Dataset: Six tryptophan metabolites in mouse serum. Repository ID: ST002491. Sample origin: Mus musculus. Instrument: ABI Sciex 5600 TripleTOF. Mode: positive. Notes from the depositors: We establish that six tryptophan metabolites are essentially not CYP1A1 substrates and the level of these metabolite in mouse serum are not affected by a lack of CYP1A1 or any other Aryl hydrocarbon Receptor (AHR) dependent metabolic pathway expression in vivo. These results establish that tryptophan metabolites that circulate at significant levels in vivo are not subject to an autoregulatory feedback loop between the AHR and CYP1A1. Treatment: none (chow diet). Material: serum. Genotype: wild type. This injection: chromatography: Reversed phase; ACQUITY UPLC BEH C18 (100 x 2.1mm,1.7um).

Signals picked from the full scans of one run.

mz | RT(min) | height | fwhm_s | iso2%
473.3235 | 12.26 | 2.0e3 | 28 | -
357.2265 | 12.26 | 1.5e3 | 16 | -
401.2208 | 12.26 | 1.4e3 | 21 | -
541.2784 | 12.26 | 8.3e2 | 36 | -
462.3206 | 12.26 | 7.1e2 | 23 | -
461.3247 | 12.26 | 6.3e2 | 18 | -
418.2430 | 12.26 | 5.2e2 | 13 | -
647.3403 | 12.26 | 5.0e2 | 44 | -
302.2140 | 12.30 | 2.2e3 | 10 | -
353.1574 | 12.30 | 9.9e2 | 54 | -
601.3300 | 12.30 | 6.9e2 | 8 | -
455.3521 | 12.35 | 2.1e3 | 13 | -
497.2752 | 12.35 | 1.9e3 | 16 | -
436.2506 | 12.35 | 1.2e3 | 16 | -
965.5047 | 12.35 | 9.4e2 | 16 | -
446.2751 | 12.35 | 9.4e2 | 31 | -
275.1843 | 12.35 | 7.2e2 | 16 | -
629.3284 | 12.39 | 1.7e3 | 28 | -
462.8129 | 12.39 | 1.6e3 | 39 | -
552.3170 | 12.39 | 8.2e2 | 21 | -
443.3132 | 12.39 | 7.9e2 | 16 | -
544.3433 | 12.39 | 7.8e2 | 21 | -
478.2957 | 12.39 | 5.7e2 | 23 | -
567.2973 | 12.39 | 4.8e2 | 49 | -
538.2546 | 12.43 | 2.1e3 | 31 | -
528.6620 | 12.43 | 2.1e3 | 21 | -
486.2650 | 12.43 | 2.0e3 | 16 | -
983.5946 | 12.43 | 1.4e3 | 16 | -
512.3026 | 12.43 | 1.3e3 | 16 | -
339.2670 | 12.43 | 1.3e3 | 16 | -
632.3472 | 12.43 | 1.1e3 | 26 | -
268.1050 | 12.43 | 7.9e2 | 31 | -
420.2940 | 12.43 | 6.6e2 | 18 | -
385.3056 | 12.43 | 5.3e2 | 39 | -
432.3148 | 12.48 | 2.0e3 | 16 | -
792.5781 | 12.48 | 1.6e3 | 10 | -
553.2087 | 12.48 | 1.4e3 | 23 | -
569.2912 | 12.48 | 1.3e3 | 18 | -
656.3417 | 12.48 | 1.3e3 | 16 | -
554.2112 | 12.48 | 1.0e3 | 23 | -
471.5447 | 12.48 | 9.3e2 | 13 | -
299.1267 | 12.48 | 7.1e2 | 16 | -
511.2653 | 12.48 | 6.0e2 | 16 | -
307.2628 | 12.48 | 5.2e2 | 36 | -
520.3352 | 12.52 | 1.7e3 | 21 | -
437.3030 | 12.52 | 1.2e3 | 28 | -
475.3389 | 12.52 | 9.4e2 | 49 | -
369.2212 | 12.52 | 9.0e2 | 18 | -
279.6123 | 12.52 | 8.6e2 | 23 | -
449.3242 | 12.52 | 7.8e2 | 13 | -
598.2538 | 12.52 | 7.3e2 | 21 | -
279.1168 | 12.52 | 5.4e2 | 16 | -
60.0439 | 12.52 | 2.9e2 | 44 | -
518.3306 | 12.56 | 2.0e3 | 39 | -
433.3309 | 12.56 | 1.5e3 | 13 | -
617.3655 | 12.56 | 1.1e3 | 18 | -
828.5486 | 12.61 | 2.1e3 | 16 | -
511.2836 | 12.61 | 1.7e3 | 28 | -
471.3011 | 12.61 | 1.7e3 | 21 | -
397.3112 | 12.61 | 9.9e2 | 16 | -
509.2915 | 12.61 | 8.5e2 | 26 | -
441.3298 | 12.61 | 7.6e2 | 18 | -
124.0853 | 12.61 | 3.5e2 | 21 | -
257.1731 | 12.65 | 1.8e3 | 13 | -
436.2794 | 12.65 | 1.7e3 | 13 | -
488.6630 | 12.65 | 1.1e3 | 23 | -
818.6027 | 12.65 | 9.1e2 | 34 | -
83.9965 | 12.65 | 3.9e2 | 16 | -
389.2518 | 12.69 | 1.5e3 | 10 | -
550.3314 | 12.69 | 1.1e3 | 16 | -
516.3062 | 12.69 | 9.6e2 | 36 | -
591.3501 | 12.69 | 8.5e2 | 23 | -
381.2245 | 12.69 | 5.4e2 | 10 | -
506.3335 | 12.74 | 1.9e3 | 21 | -
506.7915 | 12.74 | 1.2e3 | 21 | -
952.6438 | 12.74 | 1.1e3 | 13 | -
671.3364 | 12.74 | 7.7e2 | 21 | -
554.2212 | 12.74 | 5.2e2 | 28 | -
567.3262 | 12.78 | 2.0e3 | 18 | -
556.3262 | 12.78 | 1.2e3 | 21 | -
282.1155 | 12.78 | 1.1e3 | 34 | -
553.2813 | 12.78 | 9.5e2 | 34 | -
498.7151 | 12.78 | 9.2e2 | 21 | -
441.2097 | 12.78 | 7.2e2 | 21 | -
539.2555 | 12.78 | 6.8e2 | 21 | -
535.3198 | 12.78 | 6.2e2 | 23 | -
594.2398 | 12.78 | 4.4e2 | 28 | -
597.3388 | 12.82 | 2.1e3 | 13 | -
281.1173 | 12.82 | 2.0e3 | 34 | -
413.3036 | 12.82 | 1.9e3 | 18 | -
814.6849 | 12.82 | 1.8e3 | 16 | -
573.3430 | 12.82 | 1.3e3 | 31 | -
792.5895 | 12.82 | 1.3e3 | 16 | -
547.8713 | 12.82 | 1.0e3 | 16 | -
551.3372 | 12.82 | 6.0e2 | 23 | -
840.2787 | 12.86 | 2.0e3 | 21 | -
567.0560 | 12.86 | 1.4e3 | 23 | -
468.2858 | 12.86 | 1.3e3 | 39 | -
952.6568 | 12.86 | 1.2e3 | 16 | -
558.2177 | 12.86 | 1.2e3 | 49 | -
553.2177 | 12.86 | 9.6e2 | 18 | -
526.7612 | 12.86 | 8.3e2 | 16 | -
630.2557 | 12.86 | 7.7e2 | 26 | -
793.5500 | 12.86 | 6.5e2 | 26 | -
569.3400 | 12.91 | 1.1e3 | 23 | -
474.3036 | 12.91 | 1.0e3 | 13 | -
391.2805 | 12.91 | 8.2e2 | 36 | -
606.3815 | 12.91 | 6.4e2 | 13 | -
381.3139 | 12.91 | 5.4e2 | 39 | -
339.2682 | 12.91 | 5.1e2 | 13 | -
764.5427 | 12.91 | 4.6e2 | 26 | -
555.2949 | 12.95 | 2.1e3 | 44 | -
550.3391 | 12.95 | 1.4e3 | 28 | -
533.3108 | 12.95 | 1.3e3 | 13 | -
953.6506 | 12.95 | 1.3e3 | 28 | -
589.2327 | 12.95 | 1.1e3 | 21 | -
300.2256 | 12.95 | 9.5e2 | 16 | -
499.2888 | 12.99 | 1.5e3 | 13 | -
515.3039 | 12.99 | 1.3e3 | 52 | -
265.1790 | 12.99 | 6.2e2 | 36 | -
654.3329 | 13.04 | 7.4e2 | 10 | -
537.2904 | 13.04 | 7.0e2 | 16 | -
768.5578 | 13.08 | 7.4e2 | 31 | -
611.3348 | 13.08 | 7.3e2 | 16 | -
195.1013 | 13.12 | 1.9e3 | 21 | -
167.0692 | 13.12 | 1.2e3 | 16 | -
935.5268 | 13.17 | 8.3e2 | 16 | -
787.5984 | 13.21 | 1.5e3 | 8 | -
855.5675 | 13.21 | 1.1e3 | 31 | -
319.2245 | 13.21 | 7.4e2 | 26 | -
497.3417 | 13.25 | 9.6e2 | 31 | -
495.2759 | 13.25 | 8.3e2 | 39 | -
511.2880 | 13.30 | 2.2e3 | 13 | -
439.3202 | 13.30 | 1.6e3 | 21 | -
371.3580 | 13.30 | 8.8e2 | 28 | -
463.2654 | 13.30 | 6.2e2 | 44 | -
790.5660 | 13.34 | 1.5e3 | 26 | -
786.5283 | 13.34 | 9.2e2 | 28 | -
812.5530 | 13.34 | 8.6e2 | 21 | -
592.3238 | 13.34 | 8.5e2 | 10 | -
249.1831 | 13.34 | 3.7e2 | 23 | -
781.0455 | 13.38 | 7.5e2 | 26 | -
819.5862 | 13.43 | 1.1e3 | 16 | -
838.6207 | 13.43 | 8.3e2 | 16 | -
437.3013 | 13.43 | 8.2e2 | 23 | -
633.3595 | 13.43 | 7.8e2 | 36 | -
695.4526 | 13.43 | 5.6e2 | 18 | -
557.3454 | 13.47 | 2.0e3 | 10 | -
575.3552 | 13.47 | 1.3e3 | 13 | -
479.2930 | 13.47 | 1.3e3 | 18 | -
431.7442 | 13.47 | 1.2e3 | 36 | -
797.5253 | 13.47 | 1.1e3 | 13 | -
842.5566 | 13.47 | 1.1e3 | 16 | -
546.3525 | 13.47 | 1.0e3 | 31 | -
552.3335 | 13.47 | 9.1e2 | 23 | -
617.3656 | 13.51 | 1.9e3 | 18 | -
417.3308 | 13.51 | 1.3e3 | 21 | -
337.1663 | 13.51 | 1.3e3 | 49 | -
730.5900 | 13.51 | 1.0e3 | 28 | -
844.5122 | 13.51 | 9.0e2 | 28 | -
952.5377 | 13.51 | 7.9e2 | 26 | -
966.5141 | 13.51 | 6.3e2 | 18 | -
408.2490 | 13.56 | 1.0e3 | 41 | -
317.2099 | 13.56 | 7.8e2 | 41 | -
814.5673 | 13.56 | 5.5e2 | 47 | -
815.6349 | 13.60 | 1.9e3 | 21 | -
802.5329 | 13.60 | 1.8e3 | 34 | -
496.3749 | 13.60 | 1.8e3 | 16 | -
534.3251 | 13.60 | 1.4e3 | 26 | -
796.5295 | 13.60 | 1.3e3 | 23 | -
801.5751 | 13.60 | 1.0e3 | 16 | -
432.7474 | 13.60 | 9.4e2 | 26 | -
398.7612 | 13.60 | 9.0e2 | 41 | -
506.3569 | 13.60 | 8.9e2 | 26 | -
439.3145 | 13.64 | 2.0e3 | 28 | -
621.4201 | 13.64 | 1.4e3 | 13 | -
244.1897 | 13.64 | 1.4e3 | 16 | -
794.0595 | 13.64 | 8.8e2 | 18 | -
814.8010 | 13.69 | 2.2e3 | 47 | -
812.5375 | 13.69 | 1.8e3 | 26 | -
987.6403 | 13.69 | 1.3e3 | 10 | -
226.1791 | 13.69 | 9.8e2 | 13 | -
795.5599 | 13.69 | 9.7e2 | 28 | -
701.5548 | 13.69 | 8.9e2 | 39 | -
748.5273 | 13.69 | 6.8e2 | 31 | -
779.5420 | 13.69 | 6.7e2 | 21 | -
855.5631 | 13.73 | 2.0e3 | 28 | -
787.6652 | 13.73 | 2.0e3 | 31 | -
636.3857 | 13.73 | 2.0e3 | 18 | -
733.5526 | 13.73 | 1.5e3 | 41 | -
865.5227 | 13.73 | 1.5e3 | 18 | -
553.8668 | 13.73 | 1.1e3 | 23 | -
894.5954 | 13.73 | 8.9e2 | 16 | -
772.5440 | 13.73 | 8.3e2 | 21 | -
385.1663 | 13.73 | 7.0e2 | 36 | -
854.5663 | 13.77 | 1.9e3 | 47 | -
524.2728 | 13.77 | 1.8e3 | 18 | -
746.5673 | 13.77 | 1.7e3 | 23 | -
831.5577 | 13.77 | 1.5e3 | 16 | -
650.4000 | 13.77 | 1.3e3 | 31 | -
934.5255 | 13.81 | 2.1e3 | 18 | -
479.3297 | 13.81 | 1.3e3 | 44 | -
691.4136 | 13.86 | 1.8e3 | 16 | -
670.9361 | 13.86 | 1.3e3 | 21 | -
457.3273 | 13.90 | 2.1e3 | 23 | -
502.3261 | 13.94 | 2.2e3 | 18 | -
770.5645 | 13.99 | 2.2e3 | 21 | -
757.1521 | 13.99 | 1.8e3 | 21 | -
750.5432 | 13.99 | 1.2e3 | 21 | -
867.6460 | 13.99 | 1.0e3 | 34 | -
748.5148 | 13.99 | 1.0e3 | 23 | -
398.8383 | 13.99 | 9.5e2 | 23 | -
794.5618 | 14.03 | 1.9e3 | 54 | -
668.4128 | 14.03 | 1.7e3 | 10 | -
574.3779 | 14.03 | 1.5e3 | 13 | -
676.4139 | 14.03 | 1.4e3 | 39 | -
811.5867 | 14.07 | 1.9e3 | 16 | -
788.5358 | 14.07 | 1.7e3 | 16 | -
730.5876 | 14.07 | 1.6e3 | 16 | -
408.7477 | 14.07 | 1.4e3 | 10 | -
790.6776 | 14.07 | 1.4e3 | 16 | -
560.8782 | 14.07 | 1.3e3 | 10 | -
721.9807 | 14.07 | 1.1e3 | 10 | -
124.9633 | 14.07 | 4.4e2 | 23 | -
768.5707 | 14.12 | 1.8e3 | 16 | -
787.6644 | 14.12 | 1.4e3 | 16 | -
337.1621 | 14.12 | 9.5e2 | 21 | -
319.1577 | 14.12 | 8.9e2 | 18 | -
825.5486 | 14.16 | 1.8e3 | 18 | -
506.3572 | 14.16 | 1.8e3 | 10 | -
848.5505 | 14.16 | 8.7e2 | 28 | -
814.8016 | 14.20 | 2.2e3 | 16 | -
793.5618 | 14.20 | 1.8e3 | 16 | -
730.5357 | 14.20 | 1.5e3 | 13 | -
792.5453 | 14.20 | 1.2e3 | 28 | -
398.3398 | 14.20 | 1.2e3 | 62 | -
707.5443 | 14.20 | 8.9e2 | 10 | -
494.3237 | 14.25 | 1.8e3 | 18 | -
636.4078 | 14.25 | 1.7e3 | 21 | -
800.5809 | 14.25 | 9.3e2 | 10 | -
502.3385 | 14.29 | 2.2e3 | 23 | -
802.5402 | 14.29 | 1.7e3 | 23 | -
890.7469 | 14.29 | 1.6e3 | 18 | -
744.4379 | 14.29 | 1.3e3 | 18 | -
706.5325 | 14.38 | 1.8e3 | 54 | -
765.9908 | 14.38 | 1.8e3 | 10 | -
867.6404 | 14.42 | 1.8e3 | 18 | -
678.4271 | 14.42 | 1.7e3 | 23 | -
526.2919 | 14.42 | 1.3e3 | 18 | -
654.4263 | 14.46 | 1.9e3 | 10 | -
398.7629 | 14.46 | 1.5e3 | 39 | -
534.3532 | 14.46 | 1.0e3 | 16 | -
816.5735 | 14.46 | 1.0e3 | 36 | -
843.6485 | 14.46 | 6.3e2 | 18 | -
778.5459 | 14.51 | 2.0e3 | 26 | -
902.5309 | 14.51 | 1.8e3 | 36 | -
663.4483 | 14.51 | 1.5e3 | 18 | -
398.3403 | 14.51 | 1.4e3 | 57 | -
684.9575 | 14.51 | 1.1e3 | 10 | -
796.5359 | 14.51 | 8.6e2 | 16 | -
769.5588 | 14.55 | 1.9e3 | 16 | -
681.4178 | 14.55 | 1.0e3 | 23 | -
406.7494 | 14.55 | 8.3e2 | 13 | -
124.0863 | 14.55 | 4.8e2 | 28 | -
502.2900 | 14.59 | 1.5e3 | 8 | -
515.3434 | 14.59 | 1.0e3 | 18 | -
803.9948 | 14.59 | 6.9e2 | 26 | -
523.8638 | 14.59 | 6.8e2 | 13 | -
632.4246 | 14.63 | 1.3e3 | 16 | -
800.5779 | 14.63 | 1.1e3 | 18 | -
676.4498 | 14.63 | 1.1e3 | 10 | -
730.5368 | 14.63 | 8.6e2 | 21 | -
706.5810 | 14.68 | 2.1e3 | 26 | -
794.5644 | 14.68 | 1.9e3 | 31 | -
465.2826 | 14.68 | 1.4e3 | 26 | -
520.3424 | 14.68 | 1.3e3 | 28 | -
408.7454 | 14.68 | 1.3e3 | 36 | -
319.1612 | 14.68 | 1.2e3 | 28 | -
866.5780 | 14.72 | 1.9e3 | 41 | -
793.5847 | 14.72 | 1.7e3 | 16 | -
890.7631 | 14.72 | 1.4e3 | 16 | -
479.3303 | 14.72 | 1.4e3 | 23 | -
431.7441 | 14.72 | 9.1e2 | 16 | -
337.1673 | 14.76 | 1.9e3 | 34 | -
778.0604 | 14.76 | 1.9e3 | 39 | -
807.6283 | 14.76 | 1.8e3 | 13 | -
747.5657 | 14.76 | 1.7e3 | 34 | -
865.5222 | 14.76 | 1.6e3 | 39 | -
891.8123 | 14.76 | 1.6e3 | 16 | -
391.2802 | 14.76 | 1.1e3 | 23 | -
656.4017 | 14.76 | 7.5e2 | 23 | -
786.5249 | 14.81 | 1.9e3 | 34 | -
788.0291 | 14.81 | 1.7e3 | 18 | -
781.0550 | 14.81 | 1.6e3 | 26 | -
811.5281 | 14.81 | 1.5e3 | 41 | -
800.5330 | 14.81 | 1.4e3 | 28 | -
512.3106 | 14.81 | 1.4e3 | 28 | -
758.0078 | 14.81 | 1.4e3 | 23 | -
526.3369 | 14.81 | 8.5e2 | 13 | -
874.5678 | 14.85 | 2.0e3 | 13 | -
665.4187 | 14.85 | 1.4e3 | 21 | -
792.5949 | 14.85 | 1.3e3 | 34 | -
742.5660 | 14.85 | 1.2e3 | 18 | -
400.7632 | 14.85 | 1.1e3 | 34 | -
618.9180 | 14.85 | 9.3e2 | 13 | -
823.6057 | 14.85 | 9.2e2 | 28 | -
371.2623 | 14.85 | 8.2e2 | 13 | -
502.4952 | 14.89 | 1.2e3 | 28 | -
409.2482 | 14.89 | 1.1e3 | 18 | -
401.7617 | 14.89 | 9.4e2 | 18 | -
797.5188 | 14.89 | 6.2e2 | 21 | -
506.3268 | 14.94 | 1.7e3 | 18 | -
819.5959 | 14.94 | 1.6e3 | 65 | -
599.3871 | 14.94 | 1.6e3 | 13 | -
664.4086 | 14.94 | 1.6e3 | 18 | -
352.2898 | 14.94 | 1.3e3 | 54 | -
692.4652 | 14.94 | 1.2e3 | 16 | -
778.0440 | 14.94 | 1.2e3 | 36 | -
878.5376 | 14.98 | 2.2e3 | 28 | -
711.2670 | 14.98 | 1.7e3 | 26 | -
718.4648 | 14.98 | 1.6e3 | 21 | -
487.2945 | 14.98 | 1.3e3 | 34 | -
769.5607 | 14.98 | 1.2e3 | 18 | -
868.5221 | 14.98 | 7.5e2 | 26 | -
842.3876 | 15.02 | 1.6e3 | 16 | -
778.5257 | 15.02 | 1.4e3 | 62 | -
793.5968 | 15.02 | 1.3e3 | 16 | -
650.4337 | 15.07 | 2.2e3 | 16 | -
423.2495 | 15.07 | 1.8e3 | 16 | -
821.5778 | 15.07 | 1.7e3 | 21 | -
787.5192 | 15.07 | 1.4e3 | 34 | -
425.2449 | 15.07 | 1.3e3 | 18 | -
714.4847 | 15.07 | 4.7e2 | 28 | -
799.5302 | 15.11 | 2.1e3 | 44 | -
339.1804 | 15.11 | 1.9e3 | 21 | -
184.0729 | 15.11 | 1.9e3 | 13 | -
608.3893 | 15.11 | 1.3e3 | 21 | -
504.3108 | 15.11 | 1.0e3 | 13 | -
740.5166 | 15.11 | 9.5e2 | 16 | -
764.5564 | 15.11 | 8.6e2 | 26 | -
647.9438 | 15.11 | 8.1e2 | 26 | -
675.5390 | 15.15 | 2.1e3 | 31 | -
769.5479 | 15.15 | 1.9e3 | 26 | -
247.2415 | 15.15 | 1.8e3 | 16 | -
872.5639 | 15.15 | 1.7e3 | 26 | -
509.2735 | 15.15 | 1.4e3 | 21 | -
481.2904 | 15.15 | 1.4e3 | 34 | -
511.3047 | 15.15 | 1.3e3 | 36 | -
868.7001 | 15.15 | 1.3e3 | 23 | -
812.0293 | 15.15 | 1.2e3 | 44 | -
760.0232 | 15.15 | 1.2e3 | 18 | -
770.0619 | 15.15 | 1.1e3 | 21 | -
823.5432 | 15.15 | 9.0e2 | 28 | -
782.6341 | 15.15 | 8.6e2 | 21 | -
817.5505 | 15.15 | 6.9e2 | 26 | -
821.5867 | 15.20 | 2.0e3 | 47 | -
798.5633 | 15.20 | 1.8e3 | 13 | -
854.5653 | 15.20 | 1.8e3 | 28 | -
814.8007 | 15.20 | 1.7e3 | 34 | -
464.2826 | 15.20 | 1.6e3 | 52 | -
754.5313 | 15.20 | 1.6e3 | 47 | -
227.1997 | 15.20 | 1.0e3 | 21 | -
875.5677 | 15.20 | 6.3e2 | 21 | -
725.5167 | 15.20 | 4.8e2 | 23 | -
792.5852 | 15.24 | 1.8e3 | 39 | -
532.3493 | 15.24 | 1.1e3 | 16 | -
879.5389 | 15.28 | 1.7e3 | 13 | -
650.4243 | 15.28 | 1.5e3 | 16 | -
795.5666 | 15.33 | 1.6e3 | 31 | -
793.5525 | 15.33 | 1.5e3 | 41 | -
805.0474 | 15.33 | 1.4e3 | 36 | -
685.4315 | 15.33 | 1.2e3 | 26 | -
559.3672 | 15.33 | 8.7e2 | 18 | -
443.3327 | 15.33 | 7.4e2 | 18 | -
823.5984 | 15.37 | 1.5e3 | 10 | -
800.5332 | 15.37 | 1.2e3 | 10 | -
704.4507 | 15.37 | 1.0e3 | 49 | -
397.1806 | 15.37 | 7.4e2 | 39 | -
337.1655 | 15.41 | 1.5e3 | 26 | -
855.5590 | 15.41 | 1.2e3 | 16 | -
772.5441 | 15.41 | 1.0e3 | 26 | -
902.5410 | 15.41 | 1.0e3 | 18 | -
844.5263 | 15.41 | 6.4e2 | 23 | -
792.6981 | 15.45 | 1.5e3 | 23 | -
793.7163 | 15.45 | 1.1e3 | 28 | -
852.5517 | 15.45 | 1.0e3 | 18 | -
773.5294 | 15.45 | 9.9e2 | 28 | -
420.7473 | 15.45 | 9.0e2 | 16 | -
816.7000 | 15.45 | 7.5e2 | 18 | -
699.4771 | 15.45 | 5.7e2 | 13 | -
812.6029 | 15.50 | 2.0e3 | 16 | -
790.6776 | 15.50 | 1.8e3 | 70 | -
479.3315 | 15.50 | 1.4e3 | 26 | -
398.8409 | 15.50 | 1.4e3 | 31 | -
594.4423 | 15.50 | 1.4e3 | 16 | -
824.5949 | 15.50 | 1.3e3 | 26 | -
783.0597 | 15.50 | 1.2e3 | 23 | -
622.4018 | 15.50 | 1.1e3 | 49 | -
420.7517 | 15.50 | 1.1e3 | 41 | -
751.5442 | 15.50 | 1.1e3 | 23 | -
